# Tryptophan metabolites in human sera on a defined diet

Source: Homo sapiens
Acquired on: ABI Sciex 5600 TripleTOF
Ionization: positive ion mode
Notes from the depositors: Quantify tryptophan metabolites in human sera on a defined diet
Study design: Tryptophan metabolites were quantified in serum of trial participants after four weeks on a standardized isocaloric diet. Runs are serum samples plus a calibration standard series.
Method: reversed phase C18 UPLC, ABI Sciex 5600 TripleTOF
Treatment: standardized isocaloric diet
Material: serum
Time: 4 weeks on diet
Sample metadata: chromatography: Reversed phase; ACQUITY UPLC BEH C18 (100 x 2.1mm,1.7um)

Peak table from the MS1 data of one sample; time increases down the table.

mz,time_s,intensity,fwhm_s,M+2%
221.178,205,1.2e2,30,-
211.131,205,1.1e2,21,-
239.265,205,1.1e2,28,-
270.311,205,1.1e2,46,-
151.090,205,9.7e1,9,-
322.907,205,9.4e1,23,-
255.260,205,9.3e1,12,-
102.065,205,7.3e1,14,-
242.280,205,7.2e1,18,-
83.055,205,7.2e1,28,-
213.946,205,6.8e1,16,-
160.149,205,6.6e1,23,-
155.122,205,6.6e1,18,-
213.149,205,6.0e1,14,-
176.091,207,3.7e2,23,-
220.137,207,2.8e2,28,-
142.100,207,1.6e2,14,-
153.069,207,1.2e2,25,-
110.970,207,1.2e2,69,-
70.070,207,4.9e1,67,-
183.094,209,3.7e2,9,-
335.166,209,3.0e2,16,-
313.183,209,2.8e2,30,-
117.969,209,2.6e2,16,-
279.125,209,2.6e2,18,-
279.191,209,2.2e2,21,-
217.885,209,2.1e2,18,-
113.044,209,1.5e2,51,-
161.986,209,1.5e2,41,-
182.980,209,1.5e2,14,-
140.085,209,1.4e2,44,-
351.348,209,1.4e2,51,-
171.119,209,1.2e2,28,-
85.947,209,1.0e2,51,-
143.947,209,8.6e1,14,-
143.007,209,8.6e1,11,-
223.194,209,8.1e1,23,-
116.937,209,7.8e1,44,-
245.883,209,7.5e1,23,-
75.950,209,4.2e1,23,-
115.085,212,9.5e1,21,-
163.127,212,6.8e1,37,-
203.076,214,3.5e2,11,-
367.344,214,2.0e2,14,-
234.118,214,1.8e2,48,-
191.955,214,1.8e2,21,-
215.996,214,1.4e2,21,-
201.097,214,1.4e2,14,-
221.142,214,1.2e2,23,-
215.036,214,1.1e2,21,-
154.981,214,1.1e2,16,-
293.885,214,1.0e2,23,-
158.169,214,9.9e1,60,-
202.971,214,8.9e1,30,-
201.981,214,8.7e1,23,-
218.953,214,8.5e1,34,-
168.119,214,8.5e1,55,-
281.878,214,8.3e1,18,-
395.378,214,7.3e1,18,-
131.943,214,5.7e1,23,-
145.117,214,5.7e1,32,-
84.951,214,5.1e1,30,-
258.916,216,1.6e2,18,-
170.134,216,8.2e1,32,-
355.112,216,8.0e1,11,-
108.053,216,7.5e1,44,-
384.343,216,7.1e1,21,-
131.963,216,5.7e1,64,-
132.015,216,4.4e1,16,-
111.053,219,1.7e2,39,-
197.147,219,1.4e2,16,-
135.130,219,1.3e2,9,-
151.125,219,1.2e2,46,-
100.940,219,1.1e2,16,-
102.962,219,1.0e2,14,-
148.948,219,1.0e2,32,-
243.912,219,9.3e1,16,-
184.908,219,9.2e1,16,-
129.983,219,8.7e1,34,-
179.086,219,6.8e1,14,-
152.087,221,9.0e1,30,-
162.014,221,7.4e1,23,-
148.111,221,5.1e1,37,-
166.104,223,4.1e2,14,-
210.134,223,2.6e2,12,-
90.954,223,1.7e2,41,-
107.058,223,1.6e2,16,-
172.115,223,1.1e2,21,-
221.209,223,9.6e1,21,-
104.079,223,8.7e1,69,-
179.125,223,7.8e1,30,-
133.041,223,7.5e1,46,-
118.951,223,7.0e1,18,-
133.944,223,6.5e1,34,-
81.039,223,3.6e1,23,-
239.175,226,4.1e2,9,-
132.114,226,3.5e2,12,-
157.101,226,2.5e2,28,-
130.062,226,2.4e2,64,-
141.082,226,1.2e2,18,-
